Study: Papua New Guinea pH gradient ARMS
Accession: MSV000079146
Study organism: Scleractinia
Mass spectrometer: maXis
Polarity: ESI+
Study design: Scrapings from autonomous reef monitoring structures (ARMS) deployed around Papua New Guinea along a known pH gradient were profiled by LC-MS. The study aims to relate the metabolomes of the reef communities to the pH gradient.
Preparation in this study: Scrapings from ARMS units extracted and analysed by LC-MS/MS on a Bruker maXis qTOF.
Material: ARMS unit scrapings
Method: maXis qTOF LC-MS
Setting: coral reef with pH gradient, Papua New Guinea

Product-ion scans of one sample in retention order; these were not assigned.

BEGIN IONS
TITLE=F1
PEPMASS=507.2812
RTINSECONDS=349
95.0477 434
95.0923 524
119.0842 573
149.0952 393
176.9662 418
177.0827 410
185.1305 418
223.1202 385
223.1499 508
247.1607 401
250.9485 385
253.1191 401
256.1457 385
275.0422 532
276.0333 393
319.1971 385
325.1067 385
339.0897 442
341.1965 467
343.0298 410
346.1293 418
348.0908 393
371.2131 500
427.2903 573
429.9676 475
447.2518 999
466.2979 434
505.3136 426
END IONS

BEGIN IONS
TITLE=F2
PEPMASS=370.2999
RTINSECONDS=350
99.0445 999
99.0844 57
100.0455 76
109.1038 67
110.0997 69
131.0822 61
141.0700 57
143.0507 73
145.0643 58
145.1051 58
149.0609 117
167.0766 66
169.1021 59
173.1268 81
178.9997 82
183.1183 80
189.0419 68
195.1710 105
202.0762 58
212.1545 85
213.1703 66
223.1049 56
229.0146 75
230.9492 63
231.0430 56
297.0685 78
301.0712 80
307.1212 77
END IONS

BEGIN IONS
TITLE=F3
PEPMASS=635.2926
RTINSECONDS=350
135.1091 110
170.0688 141
173.1006 113
192.9392 117
203.1754 108
254.1139 115
262.8746 124
268.9760 136
271.2001 143
309.1023 134
337.1312 101
341.1408 106
359.0020 106
361.1924 103
365.0988 101
366.1148 124
383.0348 136
387.8446 108
419.2715 103
503.0958 136
512.3290 120
529.2538 103
567.2962 999
568.3066 650
569.2880 176
585.2853 127
585.3181 127
596.1657 110
END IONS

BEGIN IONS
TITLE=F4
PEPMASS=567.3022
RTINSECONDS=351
158.0544 219
158.9601 219
195.0961 245
206.1224 249
226.9565 316
252.1826 219
265.2099 211
282.9269 202
293.1678 223
295.1442 202
333.1748 207
379.0959 202
379.2199 215
381.2068 211
387.1948 308
411.0685 219
412.9308 228
447.2539 417
448.2465 274
448.2876 304
465.2528 371
501.4728 236
505.2906 223
507.1803 219
507.2708 999
508.2780 460
558.4520 274
564.7247 287
END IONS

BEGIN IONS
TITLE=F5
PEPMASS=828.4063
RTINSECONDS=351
127.0376 66
136.0604 230
139.0353 89
226.9505 61
263.1654 62
280.1585 61
285.1675 60
288.9219 71
339.0822 65
350.9855 66
363.1359 64
378.9912 56
425.3824 70
431.0617 66
432.0911 999
433.0142 58
433.1003 225
434.1053 77
435.1082 62
504.4946 58
558.3956 79
565.8367 60
567.2863 62
572.7982 101
593.2738 57
672.8737 58
675.2040 58
738.7952 65
END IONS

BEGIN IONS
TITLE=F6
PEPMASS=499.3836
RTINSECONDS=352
98.0689 697
120.0940 562
158.9664 760
173.1375 635
175.1467 999
177.0853 416
189.1598 448
226.9475 489
233.1536 479
255.1432 458
260.1104 604
275.1939 416
302.8665 448
329.2411 573
330.1158 406
333.1385 541
347.1667 646
354.9826 521
355.2114 521
371.1861 552
375.0727 406
396.2148 437
411.9001 406
414.3029 458
459.1441 469
473.2253 437
497.2523 541
497.3555 552
END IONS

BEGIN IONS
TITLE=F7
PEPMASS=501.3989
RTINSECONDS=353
130.0747 679
140.1451 626
175.1492 932
179.0850 639
184.8840 692
189.1679 706
199.1167 732
202.9912 732
226.9564 586
241.1988 799
248.9471 612
251.0618 959
277.1583 626
280.1084 626
292.9735 692
309.2309 812
332.1184 612
346.1364 666
363.9212 786
367.1707 745
404.1212 759
410.8706 999
429.3401 919
452.7820 706
457.2906 706
485.2979 612
487.0049 612
499.3735 906
END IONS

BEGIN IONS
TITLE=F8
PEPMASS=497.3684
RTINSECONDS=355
107.0845 69
119.0863 73
127.0465 72
171.1114 75
175.1466 83
189.0886 78
190.1217 72
191.1039 144
191.1412 71
192.1054 120
218.1037 73
239.1663 88
243.0291 71
247.8964 82
250.9168 92
307.0824 96
328.8622 69
329.2431 999
330.2469 452
333.2002 92
357.2393 184
358.2491 71
367.1518 107
375.2037 69
408.1924 72
413.3054 383
414.3100 182
479.3511 100
END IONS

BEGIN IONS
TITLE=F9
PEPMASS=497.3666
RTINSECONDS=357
109.1021 302
121.0952 188
133.0995 150
147.1190 163
153.1246 161
171.1136 161
172.1102 147
175.1417 275
187.1427 174
191.1010 291
208.9209 171
253.1998 155
256.9046 188
268.0180 144
270.1924 177
319.0197 171
321.6628 150
329.2452 866
330.2438 270
341.8884 152
353.1670 147
355.2983 150
357.1802 150
389.1089 171
413.3035 210
447.1934 158
479.2326 150
497.3606 999
END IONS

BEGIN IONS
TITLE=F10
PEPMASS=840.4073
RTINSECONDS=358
97.0274 37
136.0615 271
139.0321 35
209.0764 37
226.9664 33
361.1332 34
410.2023 34
431.9060 39
432.0923 999
433.0968 169
434.0943 32
438.2074 38
460.1435 30
531.2053 39
588.7803 31
645.4178 34
661.2534 38
753.2123 33
777.4202 37
END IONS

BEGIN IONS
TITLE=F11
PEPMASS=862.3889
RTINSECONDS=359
220.9291 76
226.9510 100
258.9967 96
265.9727 138
319.0092 72
319.0625 76
337.3371 81
344.9683 89
359.2107 85
387.1682 98
433.0952 81
454.0731 999
455.0777 134
456.0797 89
500.0310 90
512.7994 107
513.3647 205
524.8440 72
526.8566 80
528.9235 83
543.3237 80
547.3065 130
640.8452 76
669.0809 81
683.7861 101
728.0175 80
752.4315 100
752.7100 72
END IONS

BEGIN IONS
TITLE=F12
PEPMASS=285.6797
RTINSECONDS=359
115.0548 200
117.0699 209
127.0074 275
148.0592 124
164.0761 124
165.0711 131
171.0332 136
183.9461 133
191.0200 129
191.1053 124
192.1157 126
193.1024 129
203.1216 122
212.1290 568
213.1249 131
217.1256 322
220.1216 122
226.1286 300
229.1303 215
238.1467 606
239.1488 124
247.1501 999
256.0466 129
256.1564 257
257.1688 122
265.1076 126
265.1648 279
274.1611 299
END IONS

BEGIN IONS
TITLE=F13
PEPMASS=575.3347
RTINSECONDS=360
223.0545 210
259.1418 210
293.8837 210
311.9315 198
333.1927 194
362.9991 218
363.1963 194
366.9152 235
378.2087 267
391.2347 202
427.2529 352
428.2512 210
441.2792 243
445.2626 388
446.2753 227
459.2760 332
485.2583 206
486.2935 231
494.3095 198
499.2466 227
507.2561 214
511.3152 235
529.3224 793
530.3211 999
531.3453 198
547.3286 481
557.3140 247
572.3665 279
END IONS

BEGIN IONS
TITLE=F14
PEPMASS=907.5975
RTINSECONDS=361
341.2136 79
362.9222 94
379.1953 44
415.2094 52
417.2228 76
417.2598 45
419.2420 56
432.0897 50
435.2602 47
472.8860 62
483.1461 61
496.9044 45
511.3472 63
513.3528 999
514.3506 331
514.7078 63
515.0072 45
515.3630 111
516.3625 52
516.6118 52
517.1581 54
551.2914 51
598.3044 50
633.8726 50
656.4120 45
668.8352 49
893.7366 44
905.4671 47
END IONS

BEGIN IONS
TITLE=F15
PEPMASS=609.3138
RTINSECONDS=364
100.1114 50
163.0739 62
175.0757 54
189.0860 66
252.1954 52
253.1857 57
281.2157 49
313.2620 55
335.2562 55
340.0726 55
379.2226 54
389.2439 56
414.2221 50
481.2951 51
489.2611 253
489.3492 94
490.2667 77
491.2662 70
491.7647 52
493.1869 59
497.3369 59
507.2807 56
549.2821 999
550.2851 401
567.2973 127
568.2969 63
569.3232 53
601.8170 54
END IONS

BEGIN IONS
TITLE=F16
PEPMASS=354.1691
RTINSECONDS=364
98.9752 425
109.1006 297
127.1101 268
133.0966 164
137.0572 349
157.0976 142
159.1135 155
166.0854 171
177.0891 281
185.1278 257
186.1365 254
189.1271 259
191.1799 180
192.0890 158
197.1276 277
199.1500 207
207.0264 153
211.1458 999
220.9254 142
223.0013 182
223.1457 263
232.1017 306
253.0368 149
255.2047 155
267.2038 171
271.1941 164
271.2301 151
293.0671 158
END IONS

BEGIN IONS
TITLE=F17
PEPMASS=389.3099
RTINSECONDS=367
95.0868 159
105.0700 243
107.0848 384
109.0654 371
119.0855 141
125.0950 856
126.0976 154
133.1000 333
143.1061 999
147.1173 602
157.1013 261
159.1143 161
161.1302 138
162.1323 166
171.1093 133
173.1276 161
181.0405 172
189.1631 138
203.1759 377
204.1807 218
210.1369 159
212.0424 133
220.9500 143
223.1118 133
231.1732 341
250.9555 146
269.2383 169
282.9813 151
END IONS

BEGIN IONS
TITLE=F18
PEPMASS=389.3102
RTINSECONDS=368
95.0885 133
96.0867 129
105.0707 125
107.0841 305
108.0858 133
109.0646 123
109.1005 182
121.1015 284
125.0957 366
126.0927 116
131.0778 112
134.1027 116
143.1048 999
147.1131 349
148.1176 133
153.1221 135
158.9315 119
161.0990 121
161.1318 140
171.1194 260
182.0323 155
191.1745 146
191.9926 112
198.1409 123
203.1745 250
211.1475 131
222.0959 123
225.1583 123
END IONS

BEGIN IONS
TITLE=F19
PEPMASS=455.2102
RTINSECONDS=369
125.0597 733
125.0953 999
131.0818 414
158.0963 400
163.0720 429
166.9939 407
178.9407 422
195.1705 400
211.1436 363
229.1587 407
239.1686 437
251.0894 407
256.8969 407
272.2099 414
283.1803 392
298.9712 377
309.2229 459
317.1226 377
339.1873 451
347.0505 466
347.1506 437
351.2005 607
413.2205 370
424.1753 392
431.1097 444
437.3554 481
438.2965 385
455.2169 518
END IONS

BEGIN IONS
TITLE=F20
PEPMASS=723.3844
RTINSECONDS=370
121.0639 146
137.1335 114
139.1122 126
167.0351 134
185.0368 184
186.0380 122
239.1686 114
264.9897 190
273.1268 146
302.2458 116
307.1581 116
361.0706 126
380.1842 118
400.3082 136
417.6949 112
436.2032 112
454.2937 110
455.8519 130
457.2924 374
458.2943 168
460.2711 156
463.3521 999
464.3547 354
465.3554 132
481.3630 637
482.3713 208
643.4121 120
721.4590 118
END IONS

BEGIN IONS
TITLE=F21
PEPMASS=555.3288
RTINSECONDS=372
176.1118 63
197.0578 65
197.0802 58
222.1250 58
233.0904 213
234.0889 85
289.1514 862
290.1579 121
307.1615 85
327.2301 69
328.2299 105
329.2463 189
371.1626 55
385.2075 55
387.2502 999
388.2522 253
389.2521 76
411.2945 97
415.2485 86
416.2474 68
453.3017 73
471.3092 399
472.3094 65
491.3270 61
495.3484 217
496.3493 66
516.3251 72
537.3432 82
END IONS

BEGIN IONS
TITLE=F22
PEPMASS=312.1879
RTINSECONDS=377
98.9863 310
105.0035 145
105.0722 129
109.0990 147
117.0237 129
121.1028 122
131.0896 405
133.1018 152
135.1158 224
136.9887 999
137.0248 188
137.9909 169
145.1026 187
151.0744 170
154.9998 287
159.1193 176
161.1295 133
163.0763 235
163.1459 213
173.0120 161
174.1397 127
189.0179 156
191.0221 190
191.1196 122
215.1720 185
227.1336 127
233.1263 185
277.1467 170
END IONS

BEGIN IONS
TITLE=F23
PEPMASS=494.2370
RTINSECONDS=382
210.1804 46
262.1380 45
267.0713 44
279.0673 36
280.1550 34
327.2288 200
328.2352 32
329.2412 195
338.2067 147
355.2233 76
356.2229 36
374.1854 130
375.1866 49
376.1788 56
398.2290 48
411.2861 86
412.2848 30
413.2973 43
434.2052 999
435.2092 281
436.2047 327
437.2065 70
491.2766 97
492.2807 82
END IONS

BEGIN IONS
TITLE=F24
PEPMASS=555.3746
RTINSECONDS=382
155.1429 19
194.9265 18
220.9373 21
243.0973 18
249.1485 34
251.1183 18
253.1569 18
267.2035 20
298.1537 21
300.1122 26
345.2425 34
346.2401 18
350.1655 24
413.2906 22
414.1852 18
436.1505 21
451.2811 32
452.2899 19
495.3418 94
496.3508 48
507.1935 21
510.1964 18
516.3194 21
525.2468 19
545.9742 20
552.2813 31
553.3494 69
555.3664 999
END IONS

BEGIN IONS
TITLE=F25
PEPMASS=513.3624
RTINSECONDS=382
135.1172 164
145.1049 143
149.0926 225
149.1282 192
174.1471 164
189.1228 159
193.0831 146
199.0184 174
219.0982 146
231.1741 179
246.9196 161
247.1573 174
285.2177 159
329.2434 205
345.2375 428
351.2725 172
364.1718 146
370.2432 151
375.1535 146
388.2478 154
393.1661 174
420.3483 161
427.2866 146
429.3205 233
451.2729 538
452.2888 182
511.3391 615
513.3547 999
END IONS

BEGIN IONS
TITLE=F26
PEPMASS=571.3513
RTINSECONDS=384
169.0789 376
175.1096 360
178.0743 440
181.0666 447
184.0708 440
238.1116 424
287.8994 352
289.1773 623
315.1264 416
316.1991 416
325.1443 487
327.1247 360
343.2689 376
369.1446 392
385.1451 495
395.2880 384
407.1996 472
427.9514 440
451.2797 376
452.2770 360
468.1644 512
510.3761 368
512.3743 408
536.4365 360
551.3387 999
555.3564 392
556.3700 360
569.3420 535
END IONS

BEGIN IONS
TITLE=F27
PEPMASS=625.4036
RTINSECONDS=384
160.1201 59
203.0989 75
218.9126 59
221.0319 59
289.1265 72
293.0688 55
293.2323 77
301.0817 61
309.1095 76
316.1425 88
357.2071 70
359.2510 65
376.9943 86
382.6923 65
407.2148 88
425.1358 61
454.2483 62
465.1549 56
499.0864 71
554.6719 70
555.3655 999
555.5066 67
556.3625 406
556.4733 76
557.3644 98
577.3699 59
623.2764 69
625.3945 578
END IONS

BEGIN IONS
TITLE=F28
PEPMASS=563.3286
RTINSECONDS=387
137.0472 221
143.0050 263
179.0950 317
197.1131 259
204.9631 217
217.0977 210
225.0735 492
253.0768 225
288.9240 420
322.1440 271
332.1063 206
344.3047 210
345.2087 324
363.2175 999
364.2214 610
371.1270 252
392.9831 210
397.2279 256
421.2817 221
437.1720 206
446.3410 286
471.2754 217
479.3122 233
495.3403 305
496.3497 240
497.3249 366
499.3698 717
561.3223 206
END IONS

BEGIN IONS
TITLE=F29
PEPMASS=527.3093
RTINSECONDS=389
107.0852 191
109.1000 183
133.0989 257
137.0573 999
151.0727 236
151.1083 215
161.0920 222
163.0788 367
165.1238 183
171.1122 192
174.1336 205
175.0735 341
203.1017 427
215.1035 235
241.1164 297
241.1915 185
242.1253 215
243.1344 695
243.1702 227
244.1352 215
251.1765 330
254.1277 187
255.1360 488
256.1368 407
390.2434 358
407.2534 341
425.2708 181
527.3015 192
END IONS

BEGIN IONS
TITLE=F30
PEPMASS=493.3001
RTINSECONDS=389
93.0787 47
106.0714 47
144.0710 46
175.9504 36
191.1049 41
193.1628 51
199.0966 40
226.9528 45
231.1727 60
243.1122 45
255.0312 39
265.1864 39
301.1433 40
309.0272 36
327.2233 210
328.2267 39
329.2404 43
355.2258 103
356.2144 42
363.2107 47
375.1873 36
388.8834 42
409.2944 71
411.2811 87
435.2190 53
457.3789 47
475.1524 43
493.2933 999
END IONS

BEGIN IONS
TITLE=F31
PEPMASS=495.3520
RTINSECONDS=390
95.0814 75
104.9959 54
109.1015 61
146.0460 63
166.0359 55
174.1071 76
189.0906 61
191.0993 81
192.1130 60
210.1297 56
239.2354 69
240.2389 66
257.2518 66
327.2276 999
328.2253 118
329.2436 344
347.2553 132
355.2219 193
356.2285 96
409.1887 65
411.2811 305
412.2878 119
469.3091 56
477.3276 82
492.1863 66
493.2915 774
493.3558 83
493.4189 58
END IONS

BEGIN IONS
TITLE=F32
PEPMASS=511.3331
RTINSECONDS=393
133.1062 180
134.0798 197
139.0544 166
149.1369 128
184.0574 183
187.0013 161
213.1566 158
227.1849 130
243.9427 128
255.2101 125
257.1568 133
259.0657 178
278.1640 178
288.9288 139
291.1342 142
345.2345 158
351.1093 164
353.2573 133
356.9021 136
359.2257 183
400.2783 147
409.2677 139
423.2874 297
429.3166 150
453.2916 144
463.1711 194
509.3086 133
511.3320 999
END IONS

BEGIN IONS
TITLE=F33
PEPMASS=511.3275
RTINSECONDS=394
107.0886 133
161.1341 161
171.1165 149
205.0066 195
207.1379 149
208.0038 217
231.1067 140
239.2339 171
278.2063 136
282.1573 180
287.1739 143
289.1672 155
320.0649 220
333.1786 161
334.0834 192
342.2226 149
343.1953 149
345.2261 164
365.2017 140
380.8569 180
399.2708 155
414.2662 140
419.2595 136
423.2736 149
428.2562 208
479.3143 152
495.2879 143
511.3228 999
END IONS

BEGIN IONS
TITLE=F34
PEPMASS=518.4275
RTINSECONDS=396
103.0517 79
105.0656 66
107.1092 72
115.0405 67
133.0766 57
136.0639 64
139.1103 61
157.0999 61
170.0793 93
185.0398 73
197.1445 69
215.1802 63
251.0838 67
259.0970 63
278.9005 72
283.1443 62
293.1472 84
321.0626 66
353.2631 98
354.2616 124
361.1208 66
373.2247 67
452.1385 63
457.2565 64
478.3518 81
515.3170 884
516.3231 999
516.4007 62
END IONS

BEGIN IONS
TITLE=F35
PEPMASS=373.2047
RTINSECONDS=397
113.0937 79
115.0398 124
121.0670 83
121.0955 134
147.1186 107
152.0551 83
155.0888 82
157.0971 83
169.0327 79
183.1187 147
187.0283 87
188.1541 91
199.0328 86
199.1480 91
209.0798 90
217.1880 82
269.2215 91
283.0779 79
310.3103 82
323.1583 225
333.2040 658
334.2032 82
341.1706 277
342.1775 123
355.1862 999
356.0601 84
356.1926 143
371.1980 87
END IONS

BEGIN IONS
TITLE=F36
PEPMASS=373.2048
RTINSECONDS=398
93.0733 131
104.0157 152
115.0357 218
122.1046 122
133.0997 129
135.0724 193
142.1574 158
143.0010 138
164.1087 117
178.0587 117
198.1268 152
200.1518 122
211.1474 145
231.0526 152
232.1156 140
240.1124 126
249.1107 152
253.1255 152
284.2073 117
299.2409 170
301.0891 147
323.1646 122
333.2056 324
334.2197 145
341.1683 285
355.1877 999
356.1872 436
356.2401 145
END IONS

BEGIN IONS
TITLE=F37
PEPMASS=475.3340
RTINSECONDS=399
95.0860 270
97.0300 337
103.0385 296
109.0296 530
109.1007 407
110.0317 140
110.0665 171
117.0526 169
125.1293 144
127.0376 999
138.1404 152
143.0819 171
146.1044 144
151.1435 219
159.0619 164
165.0509 137
166.0572 159
183.0653 262
185.0629 154
217.1350 142
237.0782 144
239.2330 245
313.2663 520
314.2728 200
365.1946 142
383.2770 313
384.2785 166
409.1704 154
END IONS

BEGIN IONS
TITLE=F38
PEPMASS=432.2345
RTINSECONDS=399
107.0496 116
109.0625 102
130.9593 96
148.9519 96
162.9889 113
163.8972 111
165.1276 107
166.0701 150
188.0421 157
199.9435 118
217.0529 96
225.9204 150
227.2025 109
237.1119 100
285.1778 96
310.1103 146
311.2996 122
331.2162 113
339.1557 116
355.2904 113
356.1613 105
363.1864 120
371.1940 111
383.2927 131
397.2355 100
429.3236 100
430.3351 98
432.2300 999
END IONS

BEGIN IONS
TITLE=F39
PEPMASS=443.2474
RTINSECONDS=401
107.0888 85
129.9910 105
134.1051 92
135.0493 101
137.1366 87
151.1461 106
153.0630 106
155.0714 88
161.1319 94
173.0933 110
173.1326 96
187.1481 87
199.0974 99
207.1383 94
215.1690 101
217.0649 90
220.9437 99
240.2082 103
269.2412 124
287.0700 105
287.2352 106
305.1017 90
307.1073 87
348.1283 115
357.1727 103
373.1909 114
383.2157 215
443.2428 999
END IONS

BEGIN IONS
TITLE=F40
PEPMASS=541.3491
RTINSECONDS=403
107.0826 99
133.1067 79
167.0796 77
185.1279 103
191.1059 112
222.1285 83
228.1817 75
233.1136 196
233.1508 79
259.0430 101
295.2129 76
311.2404 95
329.2408 356
330.2471 143
342.1496 82
352.1726 83
371.2569 200
372.2574 95
373.0716 78
395.2919 166
427.2032 76
455.3105 88
479.3486 466
480.3571 224
481.3286 100
539.3738 411
539.7014 76
541.3419 999
END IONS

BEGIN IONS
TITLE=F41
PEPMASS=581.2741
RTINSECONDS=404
97.0293 31
119.0843 31
120.0920 40
128.0627 31
133.1072 33
135.1276 34
157.1052 32
191.0892 33
204.0932 30
231.1344 31
232.1188 35
309.1143 169
310.1163 127
311.1011 198
312.1028 42
313.1167 999
313.1861 52
314.1205 208
315.1295 178
327.1245 62
328.1270 86
344.1418 31
345.1253 31
351.2408 33
369.7883 32
375.2813 35
418.1160 31
579.3333 32
END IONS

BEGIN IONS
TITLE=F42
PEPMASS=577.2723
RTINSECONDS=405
309.1151 999
310.1200 162
325.1097 51
327.1261 253
328.1281 63
END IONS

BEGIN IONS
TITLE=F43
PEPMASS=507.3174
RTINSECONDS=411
117.0688 295
139.0377 301
191.1744 327
200.9522 346
236.1903 327
240.9828 339
259.1742 429
262.1560 352
277.9379 339
299.6714 327
317.2232 301
327.1252 378
367.3168 467
371.1786 339
372.3720 339
386.4709 327
403.2929 314
405.3508 301
417.8472 327
419.1826 333
437.0285 435
439.1655 339
447.2908 999
448.2876 544
457.8659 391
465.2983 865
472.2562 333
474.1395 352
END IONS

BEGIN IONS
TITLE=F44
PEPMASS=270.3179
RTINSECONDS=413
98.9852 204
117.0707 311
123.1178 195
127.0507 161
128.0580 306
129.0256 164
129.0671 433
131.0847 260
143.0844 297
147.0749 153
153.0708 159
155.0831 999
156.0885 147
165.0656 266
166.0772 147
167.0853 297
169.0980 444
170.1023 161
173.0925 269
178.9728 212
179.0793 150
181.1021 170
183.1166 436
185.1380 178
193.1020 153
197.1134 150
214.1562 192
227.1387 170
END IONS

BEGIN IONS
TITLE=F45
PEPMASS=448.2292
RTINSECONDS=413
107.9696 999
133.0763 494
140.9895 669
143.0933 607
150.0220 473
153.9945 473
158.9634 618
177.0927 783
182.0934 453
187.1500 556
227.0968 597
229.0474 484
231.1001 525
244.0409 525
246.9440 546
274.1805 607
283.1973 546
294.1390 618
313.1060 659
315.1294 906
333.2320 494
352.1674 432
384.1724 443
384.2582 587
389.0875 576
394.2354 443
419.1771 546
446.2453 504
END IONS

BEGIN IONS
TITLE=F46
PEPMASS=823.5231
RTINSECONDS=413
200.9430 126
226.9528 142
288.9094 128
289.1801 131
304.0618 134
327.0773 156
351.1508 466
352.1600 159
363.1879 148
398.9081 142
414.3058 112
430.3376 123
465.3171 117
495.3440 999
496.3438 335
497.1044 112
497.3552 195
501.4090 165
503.8988 131
536.8826 151
546.2800 134
547.2339 114
550.1710 131
555.3273 114
607.2367 123
620.9917 145
650.7598 142
656.7949 140
END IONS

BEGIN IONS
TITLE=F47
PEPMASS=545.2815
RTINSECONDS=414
135.0816 158
145.1006 127
147.1148 185
161.1281 156
188.1131 183
189.1615 231
201.1613 146
205.1221 175
213.1252 153
226.1665 174
255.2130 257
265.1938 197
273.2111 142
283.2035 999
284.2090 261
301.2160 846
302.2200 288
323.1980 573
324.2017 250
365.2060 954
366.2115 409
383.2202 695
384.2248 131
425.2305 558
426.2367 129
427.2278 137
443.2424 431
485.2535 361
END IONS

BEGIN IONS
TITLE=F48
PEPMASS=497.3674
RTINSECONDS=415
198.9884 103
210.9312 119
226.9553 112
228.9104 99
260.1853 103
273.0894 103
295.1664 108
311.2339 135
313.2137 191
327.2272 652
328.2376 255
329.2448 385
330.2501 108
343.2374 173
345.2394 450
345.3016 132
346.2438 231
347.2473 197
357.2363 217
359.2459 101
367.0524 244
399.2527 110
412.1482 126
413.3034 206
435.2843 168
477.3490 112
479.3451 152
495.3466 999
END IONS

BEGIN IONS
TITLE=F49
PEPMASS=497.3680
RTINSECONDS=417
133.0964 153
140.9570 114
191.1005 112
205.0441 132
221.0296 121
232.9444 110
255.1754 221
263.1659 134
275.1581 125
327.2293 640
328.2297 127
329.2423 495
343.2334 256
344.1886 114
345.2399 993
346.2448 480
350.1291 112
355.1813 147
357.2401 112
369.0312 127
371.0411 114
386.2210 112
412.2901 127
474.1878 112
474.3438 132
491.5403 140
495.2581 136
495.3459 999
END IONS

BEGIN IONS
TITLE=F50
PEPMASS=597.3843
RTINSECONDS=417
90.9715 33
133.1022 35
135.0124 48
203.1137 35
223.1205 36
226.1152 31
301.9431 33
305.1609 31
313.1779 36
315.1345 42
329.3070 37
331.2239 33
373.1756 48
377.0920 43
379.0695 31
402.1921 38
422.9689 44
433.7774 33
515.3669 46
529.3328 36
531.2648 36
537.3599 43
538.3633 90
548.9978 36
554.3923 54
561.5709 50
595.3937 33
597.3776 999
END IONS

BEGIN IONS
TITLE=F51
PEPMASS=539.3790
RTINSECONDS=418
191.1015 812
200.9531 268
201.1242 261
233.1179 328
236.0953 238
251.1281 347
265.2293 209
290.1259 201
308.0632 246
329.2422 842
355.7517 261
363.2875 209
385.2196 209
393.2707 231
393.3399 194
397.2986 205
402.1513 242
427.2192 194
457.3121 235
461.3372 198
462.3394 198
479.2709 220
479.3495 999
480.3533 350
497.2789 253
499.1758 227
499.3327 220
537.3564 190
END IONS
